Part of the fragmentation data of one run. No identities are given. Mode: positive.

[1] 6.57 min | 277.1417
Strong:
277.1437
Medium:
99.9844,172.9775,193.0324,194.9671,203.9178,224.8969,233.0398,261.0420,261.1779
Weak:
109.0264,128.9837,178.9734,192.0954,193.9754,218.9024,219.9895,259.1698,275.0545

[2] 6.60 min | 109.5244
Strong:
87.0042
Medium:
77.9994,86.0072,88.0023,97.0011,97.0174,99.0117,99.9469,106.0111

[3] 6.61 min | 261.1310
Strong:
261.1314
Medium:
110.9714,136.0678,150.9460,158.9973,166.9651,177.0069,186.0153,192.1143,199.9487,215.0983,241.1103
Weak:
83.0229,119.9907,133.9719,136.9257,140.9962,202.9469,203.0174,208.9335,243.0923

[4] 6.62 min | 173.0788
Strong:
173.0770
Medium:
120.0539,131.9318,132.0004,132.8866,132.9365,133.0069,153.1302,155.9979,159.9526,165.0046
Weak:
86.0985,97.9910,107.9168,117.0623,132.9570,149.9392,156.1094,156.9830,157.9852,163.9716

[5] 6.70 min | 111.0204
Strong:
87.0049,99.0140
Medium:
77.1113,77.9990,79.0176,82.0722,82.9957,93.0020,95.9953,96.0099,100.0176,106.0153,108.9077,109.0161

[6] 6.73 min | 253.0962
Strong:
253.0940
Medium:
115.0374,208.0723,209.0611,236.0765,238.0779,239.0806
Weak:
146.9625,147.9494,152.0598,165.0057,170.0122,171.0153,186.9998,194.0006,194.9970,206.0824,210.0742,225.0840,229.0184,232.9811,234.9554,235.0855,237.0657,238.0169,251.0858

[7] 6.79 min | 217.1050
Strong:
217.1049
Medium:
128.9899,139.9865,151.9813,156.9308,159.0014,193.0180,195.0101,207.1390
Weak:
133.9270,133.9694,142.9996,154.0547,172.9576,177.0173,192.9924,193.9146,203.9862,207.0889

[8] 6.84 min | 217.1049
Strong:
217.1032
Medium:
98.9738,100.9935,146.9938,149.9957,157.0070,158.0166,173.9846,188.0667,191.9707,192.9682,194.0755,196.0913,201.0116
Weak:
87.9448,116.0028,126.9683,133.9335,140.0040,140.9951,149.0039,153.9322,174.9786,176.9743,182.0968,183.0164,199.8963

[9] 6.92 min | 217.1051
Strong:
217.1047
Medium:
133.9613
Weak:
98.9680,140.0100,147.9691,150.9584,151.9441,155.0618,165.0135,174.9568,194.9292

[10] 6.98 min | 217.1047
Strong:
217.1026
Medium:
129.9821,194.9873
Weak:
116.9838,127.9765,133.9231,135.9216,144.9543,146.9963,159.0299,168.9964,171.0689,171.1140,175.0246,176.0010,176.9740,176.9998,177.0190,186.1098,186.1396,187.0329

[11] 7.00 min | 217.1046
Strong:
217.1072
Medium:
100.9923,173.0544,175.9495,192.9438,192.9874,193.0212,195.0503,213.0331
Weak:
98.9727,129.9651,139.9961,158.0101,176.9771,177.0005,177.0198,191.0235

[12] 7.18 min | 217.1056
Strong:
217.1049
Medium:
158.0107
Weak:
133.9313,141.9683,155.9328,157.0156,161.0577,193.0226,194.9814,207.0672

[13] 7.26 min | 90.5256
Strong:
87.0043
Medium:
77.9989,82.9969,88.0227

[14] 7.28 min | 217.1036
Strong:
217.1040
Medium:
193.0011
Weak:
83.0204,98.9756,129.9832,131.9730,133.9271,143.0967,146.9955,149.0132,151.9373,152.1132,155.9761,162.0541,173.9876,174.9568,174.9907,176.0269,176.9932,192.0174,194.9861,195.0425,199.1122,204.0209

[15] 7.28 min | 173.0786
Strong:
173.0790
Medium:
115.9628,131.0015,138.0321,146.9975,149.9254,150.9046
Weak:
88.0127,102.9482,153.9608,155.9673,161.0183,167.0131,170.0199

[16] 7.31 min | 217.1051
Strong:
217.1037
Medium:
151.9804,157.1034,176.9544,183.0900,188.9626,194.9556,194.9837,196.1220,206.1121,211.0144
Weak:
98.9731,117.9533,128.9801,133.9322,142.1199,157.0149,157.0530,158.9985,174.9959

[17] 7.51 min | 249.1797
Strong:
249.1806
Medium:
98.9764,116.9855,135.0801,137.9665,143.9675,160.8840,161.0388,167.8626,170.0515,178.0565,183.9815,194.9911,204.1369,208.1292,209.0303,215.0105,225.0227,236.0861,239.0515
Weak:
161.0631,165.0116,177.0195,189.0081,190.9286,206.9325,207.0221,245.9413

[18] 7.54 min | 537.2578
Strong:
119.0864,123.0558,415.2156
Medium:
120.0882,135.0795,281.1333,416.2182
Weak:
105.0700,122.0977,124.0408,124.0593,136.0888,173.0934,207.1050,228.9112,231.0308,248.0987,277.0649,329.1083,386.0977,390.8311,405.0918,415.1577,422.2114,436.1872,437.2072,440.9594,449.1574,453.1492,453.6541,461.1497,489.1241,495.0607,501.9785,510.0011,534.3401

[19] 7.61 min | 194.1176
Strong:
194.1204
Medium:
112.9447,113.9636,135.0413,152.9481,155.9722,156.0025,167.0226,171.9846,177.0572,180.9794
Weak:
136.9322,148.0017,152.9248,153.9514,177.0165

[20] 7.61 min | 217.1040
Strong:
217.1057
Weak:
91.0571,118.0834,132.9287,133.9293,133.9687,136.0965,143.0041,143.9570,151.9442,151.9793,153.9346,157.0114,158.0171,172.9636,174.9930,176.9178,178.0854,200.9252,204.9846,205.8375,206.2050,207.0620

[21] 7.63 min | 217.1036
Strong:
217.1059
Medium:
132.9782,134.9664,136.0601,154.9528,159.1384,167.0246,192.9742
Weak:
143.0123,151.9360,157.0270,166.0799,173.1332,191.0221,194.0691,207.0335,214.9788

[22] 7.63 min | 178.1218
Strong:
178.1237
Medium:
135.9270
Weak:
98.9731,98.9855,101.1004,107.0467,119.0465,135.0404,137.9261,159.0080,169.9908

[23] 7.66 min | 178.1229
Strong:
178.1237
Medium:
133.9730,158.9991
Weak:
97.9906,119.9946,128.9625,141.0016,149.0226,160.9639,161.9730,175.9884

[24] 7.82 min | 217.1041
Strong:
217.1042
Medium:
172.9915,182.1019,185.0684,188.0909,189.9996,192.0169,194.0830,202.1508
Weak:
80.9486,130.9835,133.9255,134.8853,134.9631,136.9315,139.0748,140.8897,151.9414,156.8962,163.1033,173.9780,174.9797,176.9746,177.0007,179.0093,210.9779

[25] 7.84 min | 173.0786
Strong:
131.9297,173.0774
Medium:
110.9763,132.9614,149.9387,150.9698,154.9592,161.0690
Weak:
131.9684,133.9277,150.0155

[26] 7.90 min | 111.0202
Strong:
88.0045,97.0090,100.0179
Medium:
78.9990,83.9964,87.0046,89.0069,91.0064,96.0076,98.0030,99.0135,106.0140

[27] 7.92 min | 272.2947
Strong:
272.2974
Medium:
201.0141
Weak:
109.0809,131.0000,141.0714,144.9852,151.0904,163.8164,172.9502,174.9011,178.0536,187.0207,189.9919,201.0508,212.0167,216.8683,218.9757,236.0908,255.2798,258.8770,270.3098

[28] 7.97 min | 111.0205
Strong:
87.0045,88.0030,97.0100
Medium:
77.9979,78.9989,84.0163,86.9423,86.9588,89.0013,90.0015,91.0059,92.0474,95.0321,96.0072,98.0104,99.9652,100.0115,106.0136,109.0177,111.0215
Weak:
82.9945,83.9959,93.0025,93.0663,100.1339

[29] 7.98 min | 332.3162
Strong:
332.3179
Medium:
81.0661,118.0867,122.0758,138.9389,155.9721,200.9338,211.1760,220.8790,223.1345,243.1262,248.0187,267.9333,274.0654,280.0156,284.2887,284.8937,284.9353,285.0212,309.8773
Weak:
85.0984,125.0574,153.0420,198.8544,223.0609,271.8535

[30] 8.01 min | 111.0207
Strong:
77.9987,87.0057,88.0039,97.0078
Medium:
79.0005,84.9314,85.0592,89.0005,96.0070,97.9986,98.9862,99.0164,99.0344,100.0125,101.0035,106.0156,107.0126,109.0212

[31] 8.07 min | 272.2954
Strong:
272.2954
Medium:
230.8745,258.9902
Weak:
107.0849,115.0764,149.0165,158.1946,158.9303,184.8883,193.1232,201.9142,212.1788,225.0344,231.0561,242.8752,254.2859

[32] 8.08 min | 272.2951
Strong:
272.2963
Weak:
106.0850,118.9935,129.0644,136.0329,189.1626,191.9772,213.0033,216.8885,221.0338,225.0397,226.9811,227.9424,230.2620,239.1104,246.7893,249.8852,254.2507,257.0830,264.9322,267.8914,270.1983

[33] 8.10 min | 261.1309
Strong:
261.1293
Medium:
131.9284,142.9751,159.0052,186.1606,198.0403,215.1233,219.9486,236.9486,243.1367
Weak:
175.0953,179.0105,191.9745,197.1154,219.0500,220.9498,250.9002,259.1708,259.2758

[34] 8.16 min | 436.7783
Strong:
367.1989,436.7755
Medium:
88.0357,160.1219,161.9807,173.1337,192.9883,199.0601,207.0413,208.0527,211.1322,220.0710,229.9700,238.0901,267.2730,271.9117,283.1429,294.9825,304.8873,335.4172,344.9026,358.0019,359.2517,359.9851,367.1104,368.1942,385.2773,391.0192,394.9767,403.7990,407.1822,408.7461,415.2274,427.8038,435.1732
Weak:
123.0518

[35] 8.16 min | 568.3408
Strong:
184.0732,568.3429
Medium:
87.0981,125.0004,136.0702,165.1232,197.0283,199.1525,216.9537,227.2137,248.9106,261.8404,265.1655,308.0994,319.1283,344.1071,376.4152,394.0363,411.0378,443.7758,445.2639,446.8812,453.0094,457.8809,481.9526,491.5443,503.2094,508.7368,520.2691,520.9008,526.3824,527.1646,527.4843,540.4974,564.0962,565.3772

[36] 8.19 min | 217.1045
Strong:
217.1042
Medium:
97.9932,98.9715,174.9578,174.9906,215.1324
Weak:
132.9654,133.9277,152.9713,159.0087,162.9987,171.0369,173.0303,174.9030,194.0060,194.9583,195.0108,204.0171

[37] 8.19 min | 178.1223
Strong:
178.1245
Medium:
97.9918,116.0006,119.0497,125.0471,130.9985
Weak:
119.9704,133.9886,135.9245,137.9244,155.9717,164.0768

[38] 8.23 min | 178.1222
Strong:
178.1203
Medium:
84.9583,119.0237,139.0692,140.9999,146.9868,150.0373,153.9389,159.0022
Weak:
98.9759,117.9614,135.9277,136.0810

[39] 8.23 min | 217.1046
Strong:
217.1043
Medium:
133.9313,168.0145
Weak:
97.9930,130.9994,134.8834,135.0062,153.9409,156.8842,158.1390,173.0642,174.9004,175.1236,176.9253,192.9683,193.0104,194.9893,195.1117

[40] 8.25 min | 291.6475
Strong:
136.9260,139.8871,146.9502,149.1271,163.0240,173.0223,181.9644,198.9376,207.0231,211.9434,213.0293,224.8206,231.9214,238.9990,249.8644,262.0352,266.9458,272.0589,282.0967,290.1296
Medium:
154.9356,156.8916,163.1118,168.9230,241.8919,267.9390,277.9354

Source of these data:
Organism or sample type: Mus musculus
Mass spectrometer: maXis
This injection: health: autism spectrum disorder model
Study: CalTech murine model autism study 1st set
